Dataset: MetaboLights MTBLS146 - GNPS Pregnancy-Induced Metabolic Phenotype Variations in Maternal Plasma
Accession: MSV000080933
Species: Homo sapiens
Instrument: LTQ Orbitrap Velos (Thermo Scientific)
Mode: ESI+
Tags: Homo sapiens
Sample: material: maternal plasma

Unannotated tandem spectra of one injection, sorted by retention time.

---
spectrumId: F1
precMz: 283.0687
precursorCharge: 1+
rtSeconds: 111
ms2:
- {mz: 239.0894, intensity: 100}
- {mz: 153.0071, intensity: 32}
- {mz: 219.2151, intensity: 12}
- {mz: 217.1227, intensity: 11}
- {mz: 224.8388, intensity: 8}
- {mz: 244.9492, intensity: 6}
- {mz: 214.8729, intensity: 6}
- {mz: 246.9749, intensity: 6}
- {mz: 265.2722, intensity: 5}
- {mz: 141.0037, intensity: 5}
- {mz: 222.9090, intensity: 4}
- {mz: 240.0746, intensity: 3}
- {mz: 164.9654, intensity: 3}
- {mz: 201.0896, intensity: 3}
- {mz: 157.1811, intensity: 2}

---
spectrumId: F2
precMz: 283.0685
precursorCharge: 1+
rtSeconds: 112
ms2:
- {mz: 239.0621, intensity: 100}
- {mz: 152.9858, intensity: 40}
- {mz: 219.1683, intensity: 16}
- {mz: 217.1039, intensity: 14}
- {mz: 223.0849, intensity: 10}
- {mz: 214.8407, intensity: 8}
- {mz: 240.1633, intensity: 8}
- {mz: 224.9385, intensity: 7}
- {mz: 247.0046, intensity: 5}
- {mz: 164.9903, intensity: 5}
- {mz: 140.9780, intensity: 5}
- {mz: 244.9086, intensity: 5}
- {mz: 265.2630, intensity: 4}
- {mz: 157.1897, intensity: 3}
- {mz: 237.1227, intensity: 2}

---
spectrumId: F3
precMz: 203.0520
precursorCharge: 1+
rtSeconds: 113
ms2:
- {mz: 143.1331, intensity: 100}
- {mz: 185.0811, intensity: 87}
- {mz: 185.8283, intensity: 13}
- {mz: 83.0525, intensity: 10}
- {mz: 175.1690, intensity: 8}
- {mz: 157.0852, intensity: 5}

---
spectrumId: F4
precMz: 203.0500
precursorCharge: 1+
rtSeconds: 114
ms2:
- {mz: 143.0752, intensity: 100}
- {mz: 185.0925, intensity: 34}
- {mz: 160.1774, intensity: 18}
- {mz: 185.8844, intensity: 16}
- {mz: 113.1144, intensity: 5}
- {mz: 157.9596, intensity: 4}
- {mz: 132.0241, intensity: 4}

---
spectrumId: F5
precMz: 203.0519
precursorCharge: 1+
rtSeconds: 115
ms2:
- {mz: 158.1799, intensity: 100}
- {mz: 143.0390, intensity: 64}
- {mz: 185.1525, intensity: 40}
- {mz: 172.1223, intensity: 35}
- {mz: 116.1051, intensity: 28}
- {mz: 133.1132, intensity: 23}
- {mz: 186.1877, intensity: 13}
- {mz: 83.1025, intensity: 8}
- {mz: 113.1524, intensity: 4}
- {mz: 159.1644, intensity: 4}
- {mz: 147.1685, intensity: 3}
- {mz: 161.1282, intensity: 2}

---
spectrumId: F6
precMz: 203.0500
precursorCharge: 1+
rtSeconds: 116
ms2:
- {mz: 172.1075, intensity: 100}
- {mz: 116.1045, intensity: 76}
- {mz: 158.1125, intensity: 53}
- {mz: 133.1485, intensity: 40}
- {mz: 88.1244, intensity: 38}
- {mz: 143.0277, intensity: 28}
- {mz: 115.1420, intensity: 22}
- {mz: 185.1010, intensity: 12}
- {mz: 114.0844, intensity: 4}
- {mz: 186.0793, intensity: 3}
- {mz: 71.0652, intensity: 3}
- {mz: 126.0617, intensity: 2}

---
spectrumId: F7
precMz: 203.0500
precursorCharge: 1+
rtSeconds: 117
ms2:
- {mz: 172.1035, intensity: 100}
- {mz: 116.1081, intensity: 47}
- {mz: 133.0936, intensity: 37}
- {mz: 115.1320, intensity: 20}
- {mz: 88.0530, intensity: 18}
- {mz: 185.0937, intensity: 13}
- {mz: 143.1342, intensity: 6}
- {mz: 175.1196, intensity: 3}
- {mz: 126.1263, intensity: 2}

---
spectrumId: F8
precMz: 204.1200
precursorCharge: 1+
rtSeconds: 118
ms2:
- {mz: 85.0609, intensity: 100}
- {mz: 145.0490, intensity: 87}
- {mz: 60.0826, intensity: 12}
- {mz: 144.1343, intensity: 7}

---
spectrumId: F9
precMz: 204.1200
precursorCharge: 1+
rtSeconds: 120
ms2:
- {mz: 85.0547, intensity: 100}
- {mz: 145.0778, intensity: 91}
- {mz: 60.1114, intensity: 14}
- {mz: 144.1494, intensity: 6}

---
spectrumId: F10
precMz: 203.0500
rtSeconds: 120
ms2:
- {mz: 185.2179, intensity: 100}
- {mz: 143.1418, intensity: 94}
- {mz: 172.1570, intensity: 71}
- {mz: 158.1489, intensity: 56}
- {mz: 126.1255, intensity: 51}
- {mz: 116.1358, intensity: 30}
- {mz: 186.1626, intensity: 14}
- {mz: 159.0655, intensity: 13}
- {mz: 115.1113, intensity: 8}
- {mz: 131.1518, intensity: 7}
- {mz: 160.1540, intensity: 7}
- {mz: 171.0363, intensity: 6}
- {mz: 126.9742, intensity: 6}
- {mz: 189.0775, intensity: 4}
- {mz: 86.1073, intensity: 3}
- {mz: 161.2046, intensity: 3}
- {mz: 119.1092, intensity: 3}

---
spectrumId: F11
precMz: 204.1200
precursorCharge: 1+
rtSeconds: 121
ms2:
- {mz: 85.0460, intensity: 100}
- {mz: 145.0304, intensity: 87}
- {mz: 60.0921, intensity: 14}
- {mz: 144.1046, intensity: 6}

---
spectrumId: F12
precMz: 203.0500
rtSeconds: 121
ms2:
- {mz: 185.1564, intensity: 100}
- {mz: 143.0514, intensity: 44}
- {mz: 172.1731, intensity: 16}
- {mz: 186.1947, intensity: 15}
- {mz: 125.1468, intensity: 14}
- {mz: 158.0960, intensity: 9}
- {mz: 175.0466, intensity: 9}
- {mz: 159.1881, intensity: 8}
- {mz: 188.0939, intensity: 7}
- {mz: 127.1090, intensity: 7}
- {mz: 150.1562, intensity: 5}
- {mz: 129.1564, intensity: 4}
- {mz: 113.0206, intensity: 4}
- {mz: 167.0743, intensity: 4}
- {mz: 146.1863, intensity: 3}

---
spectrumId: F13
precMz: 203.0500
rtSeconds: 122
ms2:
- {mz: 185.0819, intensity: 100}
- {mz: 143.1392, intensity: 70}
- {mz: 116.1372, intensity: 44}
- {mz: 158.0738, intensity: 35}
- {mz: 126.0522, intensity: 24}
- {mz: 115.1434, intensity: 15}
- {mz: 175.0966, intensity: 7}
- {mz: 173.1647, intensity: 6}
- {mz: 160.1124, intensity: 6}
- {mz: 174.1678, intensity: 5}
- {mz: 83.0595, intensity: 5}
- {mz: 146.8693, intensity: 5}
- {mz: 84.0796, intensity: 4}
- {mz: 125.1141, intensity: 3}
- {mz: 187.1872, intensity: 3}
- {mz: 150.1454, intensity: 3}
- {mz: 134.1359, intensity: 3}
- {mz: 146.1365, intensity: 2}

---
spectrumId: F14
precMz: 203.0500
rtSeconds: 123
ms2:
- {mz: 143.1286, intensity: 100}
- {mz: 100.0497, intensity: 90}
- {mz: 171.9902, intensity: 89}
- {mz: 185.1105, intensity: 77}
- {mz: 116.1460, intensity: 39}
- {mz: 133.1477, intensity: 38}
- {mz: 88.1189, intensity: 33}
- {mz: 159.0894, intensity: 23}
- {mz: 170.9983, intensity: 22}
- {mz: 186.1257, intensity: 16}
- {mz: 161.9339, intensity: 12}
- {mz: 175.1514, intensity: 11}
- {mz: 160.1111, intensity: 10}
- {mz: 167.1053, intensity: 8}
- {mz: 161.0207, intensity: 7}
- {mz: 98.9928, intensity: 7}
- {mz: 85.0611, intensity: 7}
- {mz: 184.1680, intensity: 6}
- {mz: 149.9744, intensity: 5}
- {mz: 131.1534, intensity: 4}
- {mz: 155.1812, intensity: 3}
- {mz: 157.1109, intensity: 3}

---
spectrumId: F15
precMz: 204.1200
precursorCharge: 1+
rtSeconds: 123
ms2:
- {mz: 85.0499, intensity: 100}
- {mz: 145.0444, intensity: 84}
- {mz: 60.0589, intensity: 12}
- {mz: 144.0701, intensity: 6}

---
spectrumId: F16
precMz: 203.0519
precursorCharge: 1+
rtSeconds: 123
ms2:
- {mz: 143.0851, intensity: 100}
- {mz: 185.1706, intensity: 97}
- {mz: 172.1353, intensity: 60}
- {mz: 100.1079, intensity: 52}
- {mz: 133.1591, intensity: 44}
- {mz: 116.0476, intensity: 40}
- {mz: 186.2192, intensity: 37}
- {mz: 158.1689, intensity: 35}
- {mz: 115.1096, intensity: 26}
- {mz: 161.1190, intensity: 17}
- {mz: 125.1107, intensity: 16}
- {mz: 113.0718, intensity: 16}
- {mz: 129.1423, intensity: 15}
- {mz: 175.0182, intensity: 15}
- {mz: 119.0839, intensity: 9}
- {mz: 86.0624, intensity: 9}
- {mz: 88.0859, intensity: 7}
- {mz: 72.1028, intensity: 6}
- {mz: 118.1060, intensity: 6}
- {mz: 159.1144, intensity: 6}
- {mz: 112.0936, intensity: 5}
- {mz: 188.1029, intensity: 4}

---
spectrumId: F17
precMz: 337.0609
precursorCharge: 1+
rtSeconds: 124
ms2:
- {mz: 203.1186, intensity: 100}
- {mz: 247.1229, intensity: 95}
- {mz: 204.0533, intensity: 73}
- {mz: 217.0959, intensity: 70}
- {mz: 279.1310, intensity: 68}
- {mz: 175.0892, intensity: 25}
- {mz: 233.0808, intensity: 21}
- {mz: 291.1248, intensity: 13}
- {mz: 293.1558, intensity: 12}
- {mz: 221.1024, intensity: 12}
- {mz: 132.0474, intensity: 7}
- {mz: 275.1499, intensity: 7}
- {mz: 138.1188, intensity: 7}
- {mz: 146.0875, intensity: 4}
- {mz: 178.0637, intensity: 4}
- {mz: 235.1121, intensity: 4}
- {mz: 160.0926, intensity: 3}
- {mz: 277.1219, intensity: 3}
- {mz: 319.1362, intensity: 3}
- {mz: 213.0598, intensity: 2}
- {mz: 278.1466, intensity: 2}
- {mz: 261.1068, intensity: 2}

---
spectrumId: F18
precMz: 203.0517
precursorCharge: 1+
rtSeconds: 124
ms2:
- {mz: 185.1002, intensity: 100}
- {mz: 143.0611, intensity: 86}
- {mz: 172.1745, intensity: 53}
- {mz: 133.1543, intensity: 24}
- {mz: 158.1417, intensity: 24}
- {mz: 116.1548, intensity: 21}
- {mz: 175.1097, intensity: 21}
- {mz: 88.0641, intensity: 18}
- {mz: 115.0951, intensity: 16}
- {mz: 186.1044, intensity: 16}
- {mz: 114.0743, intensity: 10}
- {mz: 161.0786, intensity: 9}
- {mz: 160.0336, intensity: 9}
- {mz: 150.1479, intensity: 8}
- {mz: 171.1107, intensity: 7}
- {mz: 187.9187, intensity: 6}
- {mz: 131.1062, intensity: 4}
- {mz: 119.0295, intensity: 4}
- {mz: 135.0140, intensity: 3}
- {mz: 145.9605, intensity: 3}
- {mz: 158.9989, intensity: 3}

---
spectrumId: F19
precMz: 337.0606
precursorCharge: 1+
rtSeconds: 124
ms2:
- {mz: 203.0995, intensity: 100}
- {mz: 247.1279, intensity: 96}
- {mz: 204.0249, intensity: 68}
- {mz: 217.0749, intensity: 65}
- {mz: 279.1214, intensity: 62}
- {mz: 175.0768, intensity: 24}
- {mz: 233.1195, intensity: 19}
- {mz: 221.0934, intensity: 13}
- {mz: 293.1342, intensity: 12}
- {mz: 291.1156, intensity: 12}
- {mz: 138.0888, intensity: 7}
- {mz: 275.1200, intensity: 7}
- {mz: 132.0758, intensity: 6}
- {mz: 146.0812, intensity: 5}
- {mz: 178.0347, intensity: 4}
- {mz: 235.0920, intensity: 3}
- {mz: 278.2583, intensity: 3}
- {mz: 160.1724, intensity: 3}
- {mz: 319.1380, intensity: 3}
- {mz: 213.0639, intensity: 2}
- {mz: 205.0834, intensity: 2}
- {mz: 277.1252, intensity: 2}

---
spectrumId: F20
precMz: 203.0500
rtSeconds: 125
ms2:
- {mz: 172.1132, intensity: 100}
- {mz: 143.0795, intensity: 84}
- {mz: 185.1340, intensity: 83}
- {mz: 116.1411, intensity: 57}
- {mz: 133.1154, intensity: 29}
- {mz: 171.1617, intensity: 28}
- {mz: 126.1467, intensity: 26}
- {mz: 159.1274, intensity: 23}
- {mz: 150.1320, intensity: 17}
- {mz: 174.9936, intensity: 17}
- {mz: 121.0770, intensity: 15}
- {mz: 113.1473, intensity: 14}
- {mz: 160.1891, intensity: 13}
- {mz: 115.1335, intensity: 10}
- {mz: 146.0803, intensity: 9}
- {mz: 157.1366, intensity: 8}
- {mz: 188.0304, intensity: 7}
- {mz: 130.1713, intensity: 6}
- {mz: 131.1229, intensity: 6}
- {mz: 68.0499, intensity: 6}
- {mz: 83.0183, intensity: 5}
- {mz: 90.9267, intensity: 4}

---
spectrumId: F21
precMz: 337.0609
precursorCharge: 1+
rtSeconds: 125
ms2:
- {mz: 203.0893, intensity: 100}
- {mz: 247.1141, intensity: 88}
- {mz: 204.0159, intensity: 69}
- {mz: 279.1047, intensity: 62}
- {mz: 217.0868, intensity: 61}
- {mz: 175.0634, intensity: 21}
- {mz: 233.0745, intensity: 19}
- {mz: 291.0936, intensity: 12}
- {mz: 221.0791, intensity: 11}
- {mz: 293.1594, intensity: 11}
- {mz: 275.2369, intensity: 7}
- {mz: 132.0525, intensity: 7}
- {mz: 138.0884, intensity: 7}
- {mz: 178.0220, intensity: 4}
- {mz: 146.0617, intensity: 4}
- {mz: 160.1521, intensity: 3}
- {mz: 277.0664, intensity: 3}
- {mz: 235.0800, intensity: 3}
- {mz: 278.0863, intensity: 2}
- {mz: 205.0200, intensity: 2}
- {mz: 213.0617, intensity: 2}
- {mz: 319.1829, intensity: 2}

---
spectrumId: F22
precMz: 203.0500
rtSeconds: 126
ms2:
- {mz: 143.0374, intensity: 100}
- {mz: 185.1681, intensity: 81}
- {mz: 172.1448, intensity: 58}
- {mz: 186.1271, intensity: 35}
- {mz: 175.1108, intensity: 24}
- {mz: 157.0878, intensity: 22}
- {mz: 160.1148, intensity: 19}
- {mz: 125.0746, intensity: 18}
- {mz: 114.9775, intensity: 17}
- {mz: 159.1532, intensity: 14}
- {mz: 161.1033, intensity: 12}
- {mz: 171.1398, intensity: 12}
- {mz: 150.1717, intensity: 11}
- {mz: 145.1812, intensity: 8}
- {mz: 143.9760, intensity: 7}
- {mz: 97.0861, intensity: 4}
- {mz: 113.0400, intensity: 4}
- {mz: 155.1896, intensity: 3}
- {mz: 129.0318, intensity: 3}
- {mz: 119.1166, intensity: 2}

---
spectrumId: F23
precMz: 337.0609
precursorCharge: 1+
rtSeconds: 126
ms2:
- {mz: 203.1158, intensity: 100}
- {mz: 247.1396, intensity: 95}
- {mz: 204.0590, intensity: 71}
- {mz: 217.1091, intensity: 64}
- {mz: 279.1361, intensity: 62}
- {mz: 175.1102, intensity: 24}
- {mz: 233.1243, intensity: 22}
- {mz: 221.1347, intensity: 14}
- {mz: 293.1602, intensity: 12}
- {mz: 291.1575, intensity: 12}
- {mz: 138.1125, intensity: 7}
- {mz: 132.0540, intensity: 7}
- {mz: 275.1562, intensity: 6}
- {mz: 146.0744, intensity: 5}
- {mz: 160.0800, intensity: 4}
- {mz: 278.1136, intensity: 4}
- {mz: 178.0627, intensity: 3}
- {mz: 235.1243, intensity: 3}
- {mz: 277.0105, intensity: 3}
- {mz: 213.0739, intensity: 3}
- {mz: 319.1515, intensity: 3}
- {mz: 190.1025, intensity: 2}

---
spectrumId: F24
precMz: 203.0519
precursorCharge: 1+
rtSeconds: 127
ms2:
- {mz: 185.0764, intensity: 100}
- {mz: 172.1346, intensity: 96}
- {mz: 158.1643, intensity: 77}
- {mz: 143.0622, intensity: 51}
- {mz: 116.0952, intensity: 42}
- {mz: 100.1237, intensity: 35}
- {mz: 133.1323, intensity: 25}
- {mz: 161.1405, intensity: 20}
- {mz: 126.0965, intensity: 14}
- {mz: 70.0895, intensity: 13}
- {mz: 125.1570, intensity: 12}
- {mz: 160.1130, intensity: 12}
- {mz: 175.1033, intensity: 11}
- {mz: 159.1847, intensity: 10}
- {mz: 186.0735, intensity: 10}
- {mz: 188.0203, intensity: 9}
- {mz: 121.0500, intensity: 8}
- {mz: 147.1668, intensity: 7}
- {mz: 129.1281, intensity: 7}
- {mz: 146.0849, intensity: 6}
- {mz: 95.0303, intensity: 5}
- {mz: 83.0350, intensity: 5}

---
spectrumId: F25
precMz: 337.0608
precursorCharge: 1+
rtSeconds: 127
ms2:
- {mz: 203.0787, intensity: 100}
- {mz: 247.1142, intensity: 92}
- {mz: 204.0013, intensity: 67}
- {mz: 217.0845, intensity: 61}
- {mz: 279.0986, intensity: 60}
- {mz: 175.0705, intensity: 23}
- {mz: 233.1050, intensity: 19}
- {mz: 291.0945, intensity: 12}
- {mz: 221.0793, intensity: 11}
- {mz: 293.1371, intensity: 11}
- {mz: 138.1082, intensity: 7}
- {mz: 275.1198, intensity: 7}
- {mz: 132.0435, intensity: 6}
- {mz: 146.0416, intensity: 4}
- {mz: 178.0854, intensity: 4}
- {mz: 160.0462, intensity: 4}
- {mz: 235.0449, intensity: 3}
- {mz: 319.1290, intensity: 3}
- {mz: 213.0259, intensity: 3}
- {mz: 277.0529, intensity: 2}
- {mz: 278.1025, intensity: 2}
- {mz: 190.0235, intensity: 2}

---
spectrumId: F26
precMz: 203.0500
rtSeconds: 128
ms2:
- {mz: 185.0345, intensity: 100}
- {mz: 172.0348, intensity: 98}
- {mz: 143.0979, intensity: 97}
- {mz: 158.0833, intensity: 67}
- {mz: 175.2078, intensity: 36}
- {mz: 157.1372, intensity: 30}
- {mz: 160.0954, intensity: 29}
- {mz: 116.0816, intensity: 24}
- {mz: 133.1522, intensity: 16}
- {mz: 115.0845, intensity: 15}
- {mz: 159.1424, intensity: 14}
- {mz: 118.1536, intensity: 13}
- {mz: 150.0301, intensity: 13}
- {mz: 105.0555, intensity: 10}
- {mz: 113.0019, intensity: 9}
- {mz: 99.0404, intensity: 8}
- {mz: 128.1424, intensity: 8}
- {mz: 168.2179, intensity: 8}
- {mz: 186.1596, intensity: 8}
- {mz: 140.0578, intensity: 7}
- {mz: 72.0922, intensity: 5}
- {mz: 129.0751, intensity: 4}

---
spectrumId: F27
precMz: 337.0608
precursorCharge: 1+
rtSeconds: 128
ms2:
- {mz: 203.0995, intensity: 100}
- {mz: 247.1114, intensity: 94}
- {mz: 204.0399, intensity: 73}
- {mz: 279.1277, intensity: 65}
- {mz: 217.0808, intensity: 65}
- {mz: 175.0813, intensity: 25}
- {mz: 233.0927, intensity: 20}
- {mz: 293.1503, intensity: 13}
- {mz: 291.1164, intensity: 13}
- {mz: 221.1222, intensity: 12}
- {mz: 132.0535, intensity: 8}
- {mz: 138.0986, intensity: 6}
- {mz: 275.1185, intensity: 6}
- {mz: 146.0589, intensity: 5}
- {mz: 178.0179, intensity: 4}
- {mz: 160.0427, intensity: 3}
- {mz: 235.2088, intensity: 3}
- {mz: 277.0637, intensity: 3}
- {mz: 213.0991, intensity: 3}
- {mz: 319.0919, intensity: 3}

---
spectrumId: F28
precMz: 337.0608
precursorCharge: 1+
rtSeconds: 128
ms2:
- {mz: 203.0973, intensity: 100}
- {mz: 247.1309, intensity: 94}
- {mz: 204.0388, intensity: 69}
- {mz: 217.0986, intensity: 64}
- {mz: 279.1435, intensity: 63}
- {mz: 175.0941, intensity: 26}
- {mz: 233.1154, intensity: 20}
- {mz: 291.1318, intensity: 13}
- {mz: 221.0749, intensity: 12}
- {mz: 293.1596, intensity: 11}
- {mz: 132.0470, intensity: 7}
- {mz: 138.1177, intensity: 7}
- {mz: 275.1304, intensity: 6}
- {mz: 178.0526, intensity: 5}
- {mz: 146.0499, intensity: 4}
- {mz: 160.0824, intensity: 3}
- {mz: 235.1042, intensity: 3}
- {mz: 277.1058, intensity: 3}
- {mz: 278.1660, intensity: 3}
- {mz: 319.1637, intensity: 2}
- {mz: 213.1054, intensity: 2}
- {mz: 261.1787, intensity: 2}

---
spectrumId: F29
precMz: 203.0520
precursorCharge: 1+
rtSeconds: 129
ms2:
- {mz: 185.1258, intensity: 100}
- {mz: 172.1417, intensity: 74}
- {mz: 142.9796, intensity: 62}
- {mz: 158.1578, intensity: 57}
- {mz: 175.0756, intensity: 41}
- {mz: 116.0809, intensity: 26}
- {mz: 126.1604, intensity: 23}
- {mz: 186.0448, intensity: 20}
- {mz: 115.1355, intensity: 16}
- {mz: 147.0706, intensity: 10}
- {mz: 171.1522, intensity: 10}
- {mz: 105.1312, intensity: 9}
- {mz: 153.1259, intensity: 9}
- {mz: 188.0451, intensity: 9}
- {mz: 139.1152, intensity: 9}
- {mz: 159.1761, intensity: 8}
- {mz: 149.9872, intensity: 8}
- {mz: 118.1247, intensity: 7}
- {mz: 131.9316, intensity: 5}
- {mz: 107.0836, intensity: 5}
- {mz: 145.9348, intensity: 5}
- {mz: 190.9438, intensity: 4}

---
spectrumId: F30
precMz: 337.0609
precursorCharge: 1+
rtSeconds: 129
ms2:
- {mz: 203.1278, intensity: 100}
- {mz: 247.1418, intensity: 92}
- {mz: 217.1488, intensity: 68}
- {mz: 204.0636, intensity: 68}
- {mz: 279.1740, intensity: 60}
- {mz: 175.1124, intensity: 22}
- {mz: 233.1342, intensity: 19}
- {mz: 291.1298, intensity: 15}
- {mz: 293.1793, intensity: 12}
- {mz: 221.1512, intensity: 10}
- {mz: 138.1371, intensity: 7}
- {mz: 275.1601, intensity: 7}
- {mz: 132.1438, intensity: 6}
- {mz: 146.0811, intensity: 5}
- {mz: 235.1500, intensity: 4}
- {mz: 178.0680, intensity: 4}
- {mz: 160.0999, intensity: 3}
- {mz: 205.0849, intensity: 3}
- {mz: 277.1228, intensity: 3}
- {mz: 189.1373, intensity: 2}
- {mz: 319.1796, intensity: 2}
- {mz: 278.1745, intensity: 2}
